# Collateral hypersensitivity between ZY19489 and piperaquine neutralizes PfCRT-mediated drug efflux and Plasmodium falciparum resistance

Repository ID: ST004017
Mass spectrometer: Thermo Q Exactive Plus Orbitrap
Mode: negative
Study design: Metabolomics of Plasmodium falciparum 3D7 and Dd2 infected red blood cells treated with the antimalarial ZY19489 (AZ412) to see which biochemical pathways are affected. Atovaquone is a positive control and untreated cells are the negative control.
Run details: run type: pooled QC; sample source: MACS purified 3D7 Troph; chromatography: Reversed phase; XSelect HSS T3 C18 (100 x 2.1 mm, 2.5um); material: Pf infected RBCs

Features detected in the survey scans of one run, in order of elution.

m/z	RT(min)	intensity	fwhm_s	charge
239.129	0.20	8.9e4	6	-
225.114	0.26	8.6e4	5	-
119.035	0.26	6.7e4	5	-
151.061	0.26	6.3e4	9	-
239.129	0.29	1.3e5	29	-
225.114	0.34	6.8e4	6	-
225.114	0.53	7.0e4	5	-
225.114	0.57	6.2e4	4	-
225.114	0.62	6.9e4	4	-
225.114	0.75	7.1e4	12	-
201.026	0.86	4.1e5	6	1
187.010	0.86	1.1e5	5	-
225.114	0.88	7.7e4	17	-
283.029	0.90	9.9e4	14	-
239.127	0.91	9.5e4	15	-
276.992	0.93	6.4e4	10	-
141.029	0.95	7.3e4	2	-
140.999	0.96	7.3e4	9	-
141.005	0.96	7.3e4	4	-
209.005	0.98	4.2e5	23	1
141.034	0.99	7.3e4	5	-
141.006	1.01	6.9e4	2	-
141.029	1.02	8.0e4	8	-
306.982	1.06	8.6e4	21	-
141.034	1.11	8.8e4	8	-
141.035	1.14	1.0e5	6	-
336.972	1.14	9.5e4	12	-
127.997	1.15	2.0e5	12	-
537.017	1.15	1.7e5	18	1
251.052	1.15	1.3e5	20	-
145.098	1.15	6.4e4	8	-
174.957	1.15	6.1e4	5	-
291.008	1.16	5.2e5	21	1
169.048	1.16	4.0e5	22	1
500.978	1.16	1.4e5	10	1
239.129	1.16	1.4e5	47	-
210.000	1.16	9.0e4	11	-
716.998	1.16	7.3e4	12	-
292.003	1.16	6.8e4	9	-
715.040	1.17	5.9e5	6	1
127.001	1.17	5.8e5	25	1
649.011	1.17	5.3e5	7	1
238.994	1.17	5.1e5	15	1
373.011	1.17	4.0e5	20	1
731.014	1.17	3.8e5	7	1
797.043	1.17	2.5e5	7	1
455.014	1.17	2.2e5	18	1
582.981	1.17	1.7e5	8	-
664.985	1.17	1.5e5	8	-
746.988	1.17	1.3e5	6	1
418.975	1.17	1.3e5	10	1
619.021	1.17	1.2e5	14	-
388.985	1.17	1.1e5	20	-
333.055	1.17	1.0e5	18	-
552.991	1.17	9.6e4	14	-
470.988	1.17	9.3e4	16	-
701.024	1.17	9.1e4	13	-
634.995	1.17	9.0e4	13	-
415.058	1.17	8.6e4	8	-
337.111	1.18	8.1e4	5	-
340.198	1.19	1.1e5	39	-
250.166	1.20	5.5e5	4	1
184.059	1.20	1.1e5	4	-
225.114	1.20	7.6e4	24	-
236.066	1.20	7.0e4	5	-
173.104	1.22	3.1e5	5	1
154.062	1.22	1.4e5	6	-
255.108	1.22	1.4e5	6	-
381.010	1.23	6.7e4	5	-
299.007	1.24	1.3e5	6	-
217.003	1.26	3.4e5	7	-
213.050	1.28	2.6e5	3	-
186.039	1.28	1.5e5	4	-
156.028	1.28	9.8e4	4	-
227.065	1.29	2.6e5	3	-
104.035	1.29	2.1e5	4	-
113.036	1.29	6.8e4	5	-
308.208	1.30	3.8e5	241	-
155.002	1.30	2.5e5	7	-
391.128	1.30	9.6e4	3	-
305.079	1.30	9.5e4	4	-
219.143	1.30	9.1e4	14	-
364.117	1.30	7.7e4	3	-
401.098	1.30	7.1e4	3	-
405.143	1.31	1.6e5	4	-
237.097	1.31	1.1e5	4	-
335.069	1.31	6.7e4	5	-
497.173	1.32	5.9e5	6	1
369.146	1.32	1.8e5	4	-
333.080	1.32	1.7e5	4	-
383.161	1.33	6.6e5	4	1
735.272	1.33	1.3e5	7	1
713.290	1.34	2.7e5	6	1
238.089	1.34	2.7e5	8	-
238.092	1.34	2.6e5	7	-
130.051	1.34	1.8e5	9	-
89.024	1.37	4.5e5	4	-
118.051	1.37	1.7e5	8	-
237.117	1.37	8.7e4	5	-
325.126	1.38	1.9e5	7	1
